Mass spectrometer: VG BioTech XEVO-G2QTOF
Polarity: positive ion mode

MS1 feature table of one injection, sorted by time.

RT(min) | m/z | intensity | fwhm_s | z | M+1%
5.66 | 613.245 | 1.2e2 | 5 | - | -
5.67 | 188.201 | 3.1e2 | 2 | - | -
5.67 | 130.965 | 2.9e2 | 7 | - | -
5.68 | 277.220 | 2.2e2 | 1 | - | -
5.68 | 425.305 | 1.5e2 | 3 | - | -
5.69 | 576.306 | 3.3e2 | 6 | 1 | 53
5.69 | 443.308 | 1.8e2 | 4 | - | -
5.69 | 90.508 | 1.3e2 | 6 | - | -
5.69 | 182.987 | 1.2e2 | 2 | - | -
5.69 | 406.212 | 3.1e2 | 3 | - | -
5.69 | 551.235 | 2.7e2 | 6 | - | -
5.69 | 110.017 | 1.9e2 | 2 | - | -
5.69 | 520.275 | 1.7e2 | 3 | - | -
5.69 | 186.956 | 1.6e2 | 5 | - | -
5.70 | 583.213 | 3.1e2 | 2 | - | -
5.70 | 157.123 | 2.0e2 | 8 | - | -
5.70 | 416.317 | 1.8e2 | 2 | - | -
5.70 | 521.293 | 1.5e2 | 3 | - | -
5.70 | 453.255 | 1.2e2 | 4 | - | -
5.70 | 546.308 | 2.8e2 | 2 | 1 | 44
5.70 | 541.216 | 2.6e2 | 2 | - | -
5.70 | 542.232 | 1.5e2 | 1 | - | -
5.71 | 169.976 | 2.3e2 | 5 | - | -
5.71 | 487.168 | 2.0e2 | 3 | - | -
5.71 | 424.289 | 2.0e2 | 3 | - | -
5.71 | 486.264 | 1.8e2 | 5 | - | -
5.71 | 90.503 | 1.5e2 | 1 | - | -
5.71 | 128.953 | 1.4e2 | 8 | - | -
5.71 | 722.799 | 1.3e2 | 1 | 2 | 87
5.71 | 649.219 | 3.4e2 | 2 | - | -
5.71 | 535.236 | 3.4e2 | 4 | 1 | 49
5.71 | 549.328 | 2.9e2 | 1 | - | -
5.71 | 583.224 | 2.6e2 | 2 | - | -
5.71 | 731.285 | 1.7e2 | 1 | 2 | 73
5.71 | 1006.508 | 1.2e2 | 1 | - | -
5.72 | 1005.524 | 3.2e2 | 2 | - | -
5.72 | 703.328 | 3.2e2 | 4 | - | -
5.72 | 609.166 | 1.8e2 | 4 | 1 | 53
5.72 | 553.253 | 1.2e2 | 3 | - | -
5.73 | 548.311 | 3.2e2 | 2 | - | -
5.73 | 767.384 | 2.4e2 | 3 | - | -
5.73 | 535.222 | 1.8e2 | 6 | - | -
5.73 | 784.423 | 1.5e2 | 5 | - | -
5.73 | 452.246 | 1.5e2 | 4 | - | -
5.73 | 107.084 | 1.3e2 | 3 | - | -
5.73 | 171.091 | 1.3e2 | 3 | - | -
5.73 | 551.250 | 1.2e2 | 6 | - | -
5.73 | 1087.486 | 2.8e2 | 2 | - | -
5.73 | 707.380 | 2.1e2 | 3 | - | -
5.73 | 139.111 | 1.9e2 | 9 | - | -
5.73 | 708.357 | 1.3e2 | 5 | - | -
5.73 | 199.988 | 1.3e2 | 5 | - | -
5.73 | 722.338 | 1.2e2 | 5 | - | -
5.73 | 111.520 | 1.2e2 | 14 | - | -
5.74 | 549.221 | 3.5e2 | 4 | - | -
5.74 | 596.402 | 1.6e2 | 4 | - | -
5.74 | 299.169 | 1.2e2 | 3 | - | -
5.74 | 576.304 | 3.6e2 | 4 | - | -
5.74 | 283.163 | 2.2e2 | 5 | - | -
5.74 | 209.156 | 1.5e2 | 5 | - | -
5.76 | 509.373 | 2.0e2 | 3 | - | -
5.76 | 128.950 | 1.3e2 | 4 | - | -
5.76 | 558.296 | 1.3e2 | 3 | - | -
5.78 | 551.229 | 3.3e2 | 3 | - | -
5.78 | 110.020 | 3.2e2 | 3 | - | -
5.78 | 609.154 | 2.1e2 | 5 | - | -
5.78 | 169.977 | 1.8e2 | 4 | - | -
5.78 | 90.502 | 1.7e2 | 3 | - | -
5.78 | 184.985 | 1.6e2 | 6 | - | -
5.79 | 590.276 | 3.5e2 | 3 | - | -
5.79 | 110.018 | 2.6e2 | 4 | - | -
5.79 | 153.127 | 1.5e2 | 9 | - | -
5.79 | 90.506 | 1.3e2 | 4 | - | -
5.82 | 513.190 | 3.3e2 | 9 | - | -
5.82 | 147.930 | 1.6e2 | 11 | - | -
5.82 | 513.207 | 1.5e2 | 7 | - | -
5.84 | 125.059 | 1.9e2 | 5 | - | -
5.84 | 1135.418 | 1.7e2 | 9 | - | -
5.84 | 534.209 | 1.7e2 | 6 | - | -
5.84 | 568.180 | 1.5e2 | 9 | - | -
5.84 | 725.206 | 1.2e2 | 10 | - | -
5.87 | 1160.969 | 3.8e2 | 5 | - | -
5.87 | 514.313 | 3.0e2 | 9 | - | -
5.87 | 937.505 | 2.7e2 | 8 | - | -
5.87 | 301.185 | 2.7e2 | 10 | - | -
5.87 | 623.170 | 2.7e2 | 9 | - | -
5.87 | 124.082 | 2.4e2 | 13 | - | -
5.87 | 151.074 | 2.3e2 | 10 | - | -
5.87 | 1463.108 | 1.8e2 | 8 | - | -
5.87 | 399.143 | 1.5e2 | 7 | - | -
5.87 | 571.224 | 1.5e2 | 10 | - | -
5.89 | 973.527 | 3.3e2 | 9 | - | -
5.89 | 682.188 | 1.5e2 | 11 | - | -
5.95 | 467.242 | 1.5e2 | 11 | - | -
5.98 | 163.041 | 1.4e2 | 8 | - | -
5.99 | 130.050 | 1.5e2 | 2 | - | -
5.99 | 469.275 | 1.3e2 | 3 | - | -
5.99 | 239.161 | 1.2e2 | 3 | - | -
6.00 | 190.960 | 1.5e2 | 2 | - | -
6.01 | 381.136 | 4.0e2 | 3 | - | -
6.01 | 548.332 | 3.9e2 | 5 | - | -
6.01 | 317.178 | 1.5e2 | 4 | - | -
6.01 | 199.989 | 1.3e2 | 7 | - | -
6.02 | 551.233 | 1.2e2 | 2 | - | -
6.02 | 1005.549 | 1.4e2 | 3 | - | -
6.02 | 577.350 | 1.4e2 | 4 | - | -
6.03 | 125.094 | 2.5e2 | 4 | - | -
6.03 | 153.127 | 1.9e2 | 6 | - | -
6.03 | 281.157 | 4.1e2 | 4 | - | -
6.03 | 184.984 | 2.6e2 | 5 | - | -
6.03 | 521.304 | 2.5e2 | 3 | - | -
6.03 | 546.310 | 2.4e2 | 3 | - | -
6.06 | 142.124 | 1.9e2 | 4 | - | -
6.06 | 300.168 | 1.6e2 | 4 | - | -
6.06 | 163.037 | 1.4e2 | 8 | - | -
6.06 | 90.504 | 1.9e2 | 4 | - | -
6.06 | 558.289 | 1.4e2 | 2 | - | -
6.06 | 141.959 | 1.2e2 | 4 | - | -
6.07 | 139.988 | 1.8e2 | 3 | - | -
6.07 | 533.210 | 1.6e2 | 2 | - | -
6.07 | 102.033 | 1.5e2 | 4 | - | -
6.07 | 567.203 | 1.2e2 | 2 | - | -
6.08 | 567.219 | 3.5e2 | 2 | - | -
6.08 | 558.299 | 2.4e2 | 3 | - | -
6.08 | 169.122 | 1.4e2 | 6 | - | -
6.08 | 147.934 | 1.8e2 | 3 | - | -
6.08 | 171.137 | 1.6e2 | 2 | - | -
6.08 | 677.386 | 1.4e2 | 2 | - | -
6.08 | 567.242 | 2.6e2 | 4 | - | -
6.08 | 130.966 | 2.6e2 | 8 | - | -
6.08 | 90.506 | 2.0e2 | 1 | - | -
6.08 | 139.985 | 1.8e2 | 1 | - | -
6.08 | 171.992 | 1.3e2 | 6 | - | -
6.08 | 188.960 | 1.3e2 | 2 | - | -
6.09 | 190.957 | 1.4e2 | 2 | - | -
6.09 | 111.519 | 1.6e2 | 6 | - | -
6.09 | 199.984 | 1.2e2 | 4 | - | -
6.10 | 156.986 | 1.2e2 | 3 | - | -
6.10 | 149.931 | 1.3e2 | 11 | - | -
6.11 | 169.977 | 3.3e2 | 1 | - | -
6.11 | 535.237 | 2.1e2 | 2 | - | -
6.11 | 139.989 | 1.5e2 | 2 | - | -
6.11 | 225.147 | 1.3e2 | 2 | - | -
6.11 | 184.986 | 2.4e2 | 2 | - | -
6.11 | 295.231 | 1.2e2 | 2 | - | -
6.12 | 128.947 | 1.8e2 | 2 | - | -
6.12 | 99.080 | 1.2e2 | 2 | - | -
6.12 | 171.142 | 1.2e2 | 1 | - | -
6.13 | 533.333 | 2.2e2 | 2 | - | -
6.13 | 213.146 | 2.1e2 | 4 | - | -
6.13 | 533.232 | 2.0e2 | 2 | - | -
6.13 | 130.048 | 1.6e2 | 1 | - | -
6.13 | 128.951 | 2.2e2 | 9 | - | -
6.13 | 111.524 | 1.7e2 | 2 | - | -
6.13 | 171.991 | 1.6e2 | 2 | - | -
6.13 | 165.983 | 1.2e2 | 1 | - | -
6.13 | 186.955 | 2.7e2 | 1 | - | -
6.13 | 265.154 | 1.8e2 | 1 | - | -
6.14 | 153.127 | 2.6e2 | 1 | - | -
6.14 | 469.263 | 2.6e2 | 3 | - | -
6.14 | 229.122 | 1.4e2 | 2 | - | -
6.14 | 110.019 | 3.4e2 | 6 | - | -
6.14 | 130.966 | 2.4e2 | 2 | - | -
6.14 | 191.165 | 2.3e2 | 3 | - | -
6.14 | 147.931 | 1.4e2 | 2 | - | -
6.14 | 128.107 | 1.3e2 | 2 | - | -
6.14 | 163.037 | 1.3e2 | 2 | - | -
6.14 | 504.294 | 3.8e2 | 2 | - | -
6.14 | 169.974 | 2.9e2 | 1 | - | -
6.14 | 525.224 | 2.6e2 | 2 | - | -
6.14 | 169.123 | 1.5e2 | 5 | - | -
6.15 | 90.505 | 1.6e2 | 5 | - | -
6.15 | 186.959 | 1.2e2 | 2 | - | -
6.15 | 111.520 | 1.6e2 | 4 | - | -
6.15 | 113.017 | 1.3e2 | 5 | - | -
6.16 | 142.121 | 2.9e2 | 2 | - | -
6.16 | 89.506 | 1.2e2 | 3 | - | -
6.17 | 156.991 | 1.4e2 | 2 | - | -
6.17 | 130.052 | 1.8e2 | 3 | - | -
6.17 | 309.278 | 1.7e2 | 1 | - | -
6.17 | 533.217 | 3.7e2 | 3 | - | -
6.18 | 151.110 | 1.2e2 | 3 | - | -
6.18 | 567.236 | 3.8e2 | 2 | - | -
6.18 | 518.224 | 2.4e2 | 1 | - | -
6.18 | 425.298 | 1.4e2 | 2 | - | -
6.18 | 143.105 | 1.2e2 | 5 | - | -
6.19 | 625.205 | 1.6e2 | 3 | - | -
6.19 | 419.267 | 2.6e2 | 3 | - | -
6.19 | 499.209 | 2.1e2 | 3 | - | -
6.19 | 407.296 | 1.5e2 | 2 | - | -
6.20 | 391.262 | 3.2e2 | 5 | - | -
6.20 | 443.317 | 2.8e2 | 4 | - | -
6.20 | 241.194 | 1.8e2 | 5 | - | -
6.20 | 420.264 | 1.8e2 | 2 | - | -
6.20 | 169.974 | 1.7e2 | 4 | - | -
6.20 | 419.254 | 3.2e2 | 6 | - | -
6.20 | 391.268 | 3.0e2 | 5 | - | -
6.21 | 401.248 | 2.6e2 | 3 | - | -
6.21 | 269.190 | 2.4e2 | 4 | - | -
6.21 | 184.981 | 1.6e2 | 8 | - | -
6.24 | 1139.457 | 3.9e2 | 5 | - | -
6.24 | 1121.477 | 3.6e2 | 4 | - | -
6.24 | 534.222 | 1.7e2 | 8 | - | -
6.25 | 1058.543 | 3.1e2 | 5 | - | -
6.25 | 1023.514 | 2.6e2 | 4 | - | -
6.25 | 454.265 | 2.4e2 | 5 | - | -
6.25 | 587.267 | 1.7e2 | 5 | - | -
6.25 | 569.254 | 1.1e2 | 3 | - | -
6.27 | 365.140 | 2.9e2 | 6 | - | -
6.27 | 586.251 | 2.7e2 | 5 | - | -
6.27 | 614.294 | 2.3e2 | 5 | - | -
6.27 | 553.219 | 2.1e2 | 7 | - | -
6.27 | 171.137 | 2.0e2 | 7 | - | -
6.27 | 417.246 | 2.0e2 | 4 | - | -
6.27 | 425.272 | 1.5e2 | 7 | - | -
6.27 | 707.210 | 1.4e2 | 5 | - | -
6.28 | 267.176 | 1.8e2 | 8 | - | -
6.28 | 1055.501 | 1.5e2 | 4 | - | -
6.28 | 666.188 | 1.4e2 | 2 | - | -
6.28 | 534.231 | 2.1e2 | 2 | - | -
6.28 | 533.240 | 1.7e2 | 3 | - | -
6.29 | 535.230 | 2.7e2 | 2 | - | -
6.29 | 517.220 | 1.3e2 | 4 | - | -
6.29 | 600.301 | 1.2e2 | 3 | - | -
6.30 | 363.128 | 1.9e2 | 4 | - | -
6.30 | 158.006 | 1.2e2 | 5 | - | -
6.30 | 550.226 | 1.8e2 | 2 | - | -
6.31 | 552.244 | 2.2e2 | 2 | - | -
6.31 | 209.153 | 1.2e2 | 1 | - | -
6.31 | 505.186 | 2.3e2 | 3 | - | -
6.31 | 535.249 | 1.4e2 | 3 | - | -
6.31 | 596.316 | 1.2e2 | 3 | - | -
6.31 | 436.254 | 1.2e2 | 2 | - | -
6.32 | 295.225 | 1.7e2 | 4 | - | -
6.32 | 102.034 | 1.2e2 | 7 | - | -
6.32 | 130.965 | 2.6e2 | 2 | - | -
6.32 | 147.931 | 1.4e2 | 1 | - | -
6.33 | 90.506 | 1.6e2 | 3 | - | -
6.33 | 453.257 | 2.7e2 | 1 | - | -
6.33 | 111.521 | 1.8e2 | 4 | - | -
6.33 | 223.988 | 1.2e2 | 4 | - | -
6.33 | 568.227 | 1.2e2 | 2 | - | -
6.34 | 551.227 | 4.0e2 | 2 | - | -
6.34 | 169.980 | 2.0e2 | 2 | - | -
6.34 | 197.155 | 1.6e2 | 2 | - | -
6.34 | 285.185 | 3.8e2 | 3 | - | -
6.34 | 163.039 | 1.6e2 | 3 | - | -
6.34 | 527.245 | 1.6e2 | 4 | - | -
6.34 | 171.991 | 1.3e2 | 4 | - | -
6.34 | 506.315 | 4.0e2 | 1 | - | -
6.34 | 90.504 | 2.0e2 | 9 | - | -
6.34 | 156.993 | 1.7e2 | 2 | - | -
6.35 | 295.228 | 2.5e2 | 5 | - | -
6.35 | 154.990 | 1.7e2 | 4 | - | -
6.35 | 534.340 | 3.5e2 | 3 | - | -
6.35 | 549.220 | 1.6e2 | 1 | - | -
6.36 | 139.986 | 2.1e2 | 6 | - | -
6.36 | 171.146 | 2.0e2 | 4 | - | -
6.36 | 163.036 | 1.2e2 | 1 | - | -
6.36 | 285.180 | 3.0e2 | 4 | - | -
6.36 | 128.950 | 2.3e2 | 5 | - | -
6.36 | 171.136 | 1.5e2 | 6 | - | -
6.36 | 613.306 | 1.3e2 | 1 | - | -
6.36 | 153.127 | 3.2e2 | 5 | - | -
6.36 | 169.976 | 2.2e2 | 3 | - | -
6.36 | 90.507 | 1.8e2 | 2 | - | -
6.36 | 156.989 | 1.3e2 | 3 | - | -
6.36 | 223.989 | 1.2e2 | 2 | - | -
6.37 | 142.122 | 2.6e2 | 3 | - | -
6.37 | 293.214 | 1.5e2 | 4 | - | -
6.37 | 549.211 | 1.3e2 | 2 | - | -
6.40 | 452.250 | 3.0e2 | 4 | - | -
6.40 | 265.158 | 2.0e2 | 4 | - | -
6.40 | 130.970 | 1.8e2 | 1 | - | -
6.40 | 417.240 | 1.3e2 | 4 | - | -
6.40 | 183.137 | 1.3e2 | 4 | - | -
6.41 | 525.217 | 3.1e2 | 3 | - | -
6.41 | 505.300 | 2.4e2 | 2 | - | -
6.41 | 139.989 | 1.4e2 | 3 | - | -
6.41 | 434.238 | 1.2e2 | 1 | - | -
6.41 | 171.100 | 1.2e2 | 3 | - | -
6.41 | 517.202 | 3.2e2 | 2 | - | -
6.41 | 195.991 | 1.3e2 | 6 | - | -
6.41 | 267.170 | 1.2e2 | 3 | - | -
6.42 | 533.327 | 1.4e2 | 4 | - | -
6.42 | 530.314 | 1.3e2 | 4 | - | -
6.42 | 517.224 | 1.7e2 | 2 | - | -
6.42 | 417.233 | 1.2e2 | 3 | - | -
6.44 | 417.247 | 2.4e2 | 1 | - | -
6.44 | 153.122 | 1.3e2 | 2 | - | -
6.45 | 533.219 | 3.6e2 | 2 | - | -
6.45 | 113.018 | 1.5e2 | 2 | - | -
6.45 | 239.161 | 1.2e2 | 2 | - | -
6.45 | 435.264 | 1.2e2 | 2 | - | -
6.46 | 90.507 | 2.1e2 | 1 | - | -
6.46 | 149.931 | 1.4e2 | 3 | - | -
6.46 | 156.990 | 1.3e2 | 5 | - | -
6.47 | 199.177 | 3.0e2 | 2 | - | -
6.47 | 169.980 | 2.6e2 | 2 | - | -
6.47 | 112.518 | 2.2e2 | 2 | - | -
6.47 | 147.929 | 1.9e2 | 4 | - | -
6.48 | 184.985 | 2.9e2 | 4 | - | -
6.48 | 111.520 | 1.7e2 | 5 | - | -
6.48 | 185.155 | 1.3e2 | 2 | - | -
6.48 | 139.110 | 1.2e2 | 4 | - | -
6.49 | 128.954 | 1.7e2 | 2 | - | -
6.49 | 182.962 | 1.2e2 | 4 | - | -
6.49 | 153.126 | 3.7e2 | 3 | - | -
6.49 | 139.986 | 2.2e2 | 2 | - | -
6.50 | 139.990 | 2.0e2 | 3 | - | -
6.50 | 141.981 | 1.2e2 | 2 | - | -
6.50 | 128.948 | 1.2e2 | 2 | - | -
6.50 | 142.124 | 2.1e2 | 5 | - | -
6.50 | 532.329 | 2.0e2 | 3 | - | -
6.51 | 535.236 | 2.9e2 | 4 | - | -
6.51 | 163.036 | 1.3e2 | 9 | - | -
6.51 | 130.047 | 1.2e2 | 1 | - | -
6.51 | 197.153 | 2.4e2 | 2 | - | -
6.51 | 295.228 | 1.6e2 | 5 | - | -
6.51 | 188.956 | 1.2e2 | 4 | - | -
6.51 | 163.042 | 1.2e2 | 4 | - | -
6.51 | 455.287 | 3.5e2 | 1 | - | -
6.51 | 534.336 | 2.9e2 | 4 | - | -
6.51 | 437.271 | 2.9e2 | 2 | - | -
6.51 | 535.225 | 2.6e2 | 4 | - | -
6.51 | 456.284 | 1.4e2 | 4 | - | -
6.51 | 135.117 | 1.4e2 | 2 | - | -
6.52 | 527.238 | 3.2e2 | 4 | - | -
6.52 | 553.247 | 2.7e2 | 4 | - | -
6.52 | 455.272 | 1.9e2 | 2 | - | -
6.52 | 311.202 | 1.8e2 | 2 | - | -
6.53 | 125.096 | 1.7e2 | 5 | - | -
6.53 | 455.281 | 1.4e2 | 3 | - | -
6.56 | 130.966 | 2.4e2 | 9 | - | -
6.56 | 509.237 | 1.8e2 | 3 | - | -
6.56 | 449.111 | 1.5e2 | 4 | - | -
6.57 | 454.269 | 1.6e2 | 5 | - | -
6.57 | 139.990 | 1.6e2 | 2 | - | -
6.57 | 223.991 | 1.4e2 | 2 | - | -
6.57 | 171.104 | 3.9e2 | 1 | - | -
6.57 | 488.299 | 2.4e2 | 1 | - | -
6.57 | 516.334 | 1.7e2 | 2 | - | -
6.57 | 147.075 | 1.7e2 | 1 | - | -
6.57 | 171.991 | 1.4e2 | 1 | - | -
6.58 | 167.142 | 1.9e2 | 1 | - | -
6.58 | 213.153 | 1.3e2 | 1 | - | -
6.58 | 223.165 | 1.2e2 | 4 | - | -
6.58 | 309.204 | 1.2e2 | 4 | - | -
6.58 | 149.928 | 1.4e2 | 5 | - | -
6.58 | 130.963 | 1.3e2 | 4 | - | -
6.59 | 190.957 | 2.4e2 | 2 | - | -
6.59 | 130.007 | 1.4e2 | 1 | - | -
6.59 | 90.504 | 2.7e2 | 2 | - | -
6.59 | 128.949 | 2.6e2 | 1 | - | -
6.59 | 102.034 | 2.2e2 | 2 | - | -
6.59 | 158.002 | 1.7e2 | 6 | - | -
6.59 | 91.503 | 1.2e2 | 2 | - | -
6.61 | 469.264 | 1.4e2 | 1 | - | -
6.61 | 111.522 | 2.3e2 | 2 | - | -
6.62 | 182.962 | 1.7e2 | 4 | - | -
6.62 | 223.986 | 1.2e2 | 3 | - | -
6.62 | 293.214 | 1.5e2 | 2 | - | -
6.62 | 94.045 | 1.2e2 | 2 | - | -
6.62 | 169.977 | 4.0e2 | 2 | - | -
6.62 | 188.957 | 1.5e2 | 8 | - | -
6.63 | 451.249 | 2.3e2 | 3 | - | -
6.63 | 453.271 | 1.3e2 | 2 | - | -
6.63 | 187.126 | 1.2e2 | 2 | - | -
6.63 | 171.104 | 1.8e2 | 2 | - | -
6.63 | 126.972 | 1.2e2 | 2 | - | -
6.63 | 534.219 | 1.2e2 | 2 | - | -
6.64 | 139.987 | 2.0e2 | 1 | - | -
6.64 | 130.967 | 1.7e2 | 2 | - | -
6.64 | 514.317 | 1.6e2 | 2 | - | -
6.64 | 91.504 | 1.4e2 | 2 | - | -
6.65 | 551.248 | 2.4e2 | 2 | - | -
6.65 | 171.151 | 1.2e2 | 2 | - | -
6.65 | 186.956 | 2.7e2 | 1 | - | -
6.65 | 486.283 | 2.0e2 | 2 | - | -
6.65 | 435.253 | 1.8e2 | 2 | - | -
6.65 | 163.040 | 1.6e2 | 2 | - | -
6.65 | 507.202 | 1.3e2 | 2 | - | -
6.65 | 533.203 | 1.6e2 | 3 | - | -
6.65 | 199.174 | 1.2e2 | 4 | - | -
6.66 | 283.168 | 2.5e2 | 2 | - | -
6.66 | 365.134 | 2.2e2 | 1 | - | -
6.66 | 209.156 | 1.2e2 | 2 | - | -
6.66 | 142.122 | 3.4e2 | 6 | - | -
6.66 | 90.505 | 2.8e2 | 2 | - | -
6.66 | 89.505 | 1.5e2 | 1 | - | -
6.66 | 131.532 | 1.2e2 | 2 | - | -
6.66 | 285.186 | 1.2e2 | 1 | - | -
6.67 | 381.136 | 1.8e2 | 1 | - | -
6.67 | 112.519 | 1.5e2 | 4 | - | -
6.67 | 469.268 | 1.4e2 | 2 | - | -
6.67 | 149.931 | 1.3e2 | 7 | - | -
6.68 | 488.301 | 1.3e2 | 3 | - | -
6.68 | 184.979 | 1.8e2 | 1 | - | -
6.69 | 552.232 | 2.7e2 | 2 | - | -
6.69 | 169.974 | 2.7e2 | 4 | - | -
